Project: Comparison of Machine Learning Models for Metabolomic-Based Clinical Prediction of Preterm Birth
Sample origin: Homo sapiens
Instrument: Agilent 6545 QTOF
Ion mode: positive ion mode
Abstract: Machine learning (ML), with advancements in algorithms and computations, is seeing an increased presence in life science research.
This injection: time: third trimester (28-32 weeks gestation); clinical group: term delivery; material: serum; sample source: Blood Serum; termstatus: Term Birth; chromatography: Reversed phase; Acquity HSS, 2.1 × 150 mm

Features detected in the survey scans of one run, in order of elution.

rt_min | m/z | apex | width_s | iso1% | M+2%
7.18 | 320.183 | 9.4e2 | 4 | - | -
7.18 | 609.291 | 8.7e2 | 3 | - | -
7.18 | 433.760 | 6.5e2 | 9 | - | -
7.18 | 166.075 | 6.0e2 | 9 | - | -
7.18 | 189.112 | 5.6e2 | 3 | - | -
7.18 | 404.126 | 5.5e2 | 5 | - | -
7.18 | 107.086 | 5.4e2 | 4 | - | -
7.19 | 239.163 | 2.4e3 | 4 | 15 | -
7.19 | 359.137 | 2.0e3 | 4 | 18 | -
7.19 | 125.096 | 1.4e3 | 4 | - | -
7.19 | 603.280 | 1.1e3 | 3 | - | -
7.19 | 245.070 | 9.8e2 | 4 | - | -
7.19 | 602.274 | 8.0e2 | 2 | - | -
7.19 | 889.484 | 5.5e2 | 1 | - | -
7.19 | 328.096 | 1.6e3 | 4 | - | -
7.19 | 615.308 | 1.1e3 | 3 | 28 | -
7.19 | 221.153 | 9.8e2 | 4 | - | -
7.19 | 376.126 | 6.0e2 | 4 | - | -
7.20 | 158.154 | 2.1e3 | 4 | - | -
7.20 | 455.271 | 1.4e3 | 10 | - | -
7.20 | 477.786 | 5.8e2 | 12 | - | -
7.20 | 276.130 | 5.5e2 | 5 | - | -
7.20 | 373.219 | 2.4e3 | 6 | 20 | -
7.20 | 263.161 | 2.0e3 | 9 | 17 | -
7.20 | 535.286 | 1.0e3 | 5 | 34 | -
7.20 | 169.594 | 5.7e2 | 3 | - | -
7.21 | 301.198 | 1.2e3 | 10 | - | -
7.21 | 626.352 | 6.9e2 | 4 | - | -
7.21 | 477.285 | 1.1e3 | 10 | - | -
7.21 | 321.166 | 1.1e3 | 9 | - | -
7.21 | 499.799 | 6.1e2 | 8 | - | -
7.22 | 353.193 | 7.6e2 | 6 | - | -
7.23 | 488.298 | 2.0e3 | 4 | - | -
7.23 | 311.145 | 8.2e2 | 8 | - | -
7.23 | 252.635 | 7.6e2 | 3 | - | -
7.23 | 466.315 | 2.0e3 | 3 | 28 | -
7.23 | 499.297 | 1.1e3 | 9 | - | -
7.23 | 285.166 | 9.9e2 | 6 | - | -
7.23 | 181.085 | 5.7e2 | 3 | - | -
7.23 | 430.294 | 5.4e2 | 4 | - | -
7.24 | 455.773 | 6.6e2 | 10 | - | -
7.24 | 223.096 | 5.2e2 | 3 | - | -
7.24 | 412.283 | 5.2e2 | 4 | - | -
7.24 | 489.301 | 6.1e2 | 5 | - | -
7.24 | 361.160 | 5.2e2 | 5 | - | -
7.25 | 266.145 | 3.2e3 | 3 | 31 | -
7.25 | 521.312 | 7.9e2 | 8 | 50 | -
7.25 | 531.283 | 6.5e2 | 3 | - | -
7.25 | 478.351 | 5.2e2 | 3 | - | -
7.25 | 313.096 | 5.6e2 | 6 | - | -
7.25 | 375.221 | 5.6e2 | 2 | - | -
7.26 | 219.159 | 2.6e3 | 3 | - | -
7.26 | 188.000 | 1.5e3 | 4 | - | -
7.26 | 127.111 | 1.2e3 | 4 | - | -
7.26 | 145.122 | 8.4e2 | 4 | - | -
7.26 | 172.028 | 7.2e2 | 5 | - | -
7.26 | 131.001 | 2.4e3 | 4 | - | -
7.26 | 241.141 | 2.2e3 | 5 | - | -
7.26 | 347.208 | 1.8e3 | 2 | 33 | -
7.26 | 291.156 | 1.8e3 | 8 | 17 | -
7.26 | 170.083 | 1.5e3 | 4 | - | -
7.26 | 327.140 | 1.3e3 | 6 | - | -
7.26 | 248.117 | 1.1e3 | 3 | - | -
7.26 | 217.119 | 8.2e2 | 5 | - | -
7.26 | 521.262 | 7.3e2 | 3 | - | -
7.26 | 150.072 | 7.0e2 | 5 | - | -
7.26 | 109.101 | 6.3e2 | 7 | - | -
7.26 | 57.069 | 6.2e2 | 4 | - | -
7.26 | 543.323 | 6.0e2 | 8 | - | -
7.27 | 345.223 | 1.7e3 | 7 | 21 | -
7.27 | 255.114 | 1.1e3 | 4 | - | -
7.27 | 320.101 | 1.1e3 | 4 | - | -
7.29 | 445.276 | 2.1e3 | 6 | - | -
7.29 | 209.115 | 1.5e3 | 4 | - | -
7.31 | 267.156 | 1.4e3 | 11 | - | -
7.31 | 389.250 | 2.6e3 | 9 | - | -
7.31 | 130.966 | 1.1e3 | 56 | - | -
7.31 | 219.174 | 8.7e2 | 3 | - | -
7.31 | 247.130 | 7.8e2 | 6 | - | -
7.33 | 167.107 | 6.3e2 | 4 | - | -
7.33 | 433.275 | 1.7e3 | 10 | 21 | -
7.34 | 477.301 | 1.0e3 | 10 | - | -
7.34 | 167.143 | 1.9e3 | 3 | - | -
7.34 | 185.154 | 1.7e3 | 3 | - | -
7.34 | 255.156 | 1.6e3 | 4 | 17 | -
7.34 | 132.567 | 7.3e2 | 4 | - | -
7.34 | 378.151 | 7.3e2 | 3 | - | -
7.34 | 165.128 | 5.4e2 | 4 | - | -
7.35 | 351.177 | 1.4e3 | 5 | - | -
7.35 | 123.116 | 9.0e2 | 4 | - | -
7.35 | 499.229 | 3.2e3 | 3 | 22 | -
7.35 | 95.049 | 9.3e2 | 4 | - | -
7.35 | 275.124 | 8.7e2 | 6 | - | -
7.35 | 337.198 | 6.5e2 | 8 | - | -
7.36 | 319.149 | 1.3e3 | 3 | - | -
7.36 | 567.216 | 1.1e3 | 3 | 25 | -
7.36 | 156.578 | 9.0e2 | 3 | - | -
7.36 | 123.044 | 7.0e2 | 4 | - | -
7.36 | 139.041 | 5.2e2 | 3 | - | -
7.36 | 323.080 | 4.2e3 | 3 | 17 | -
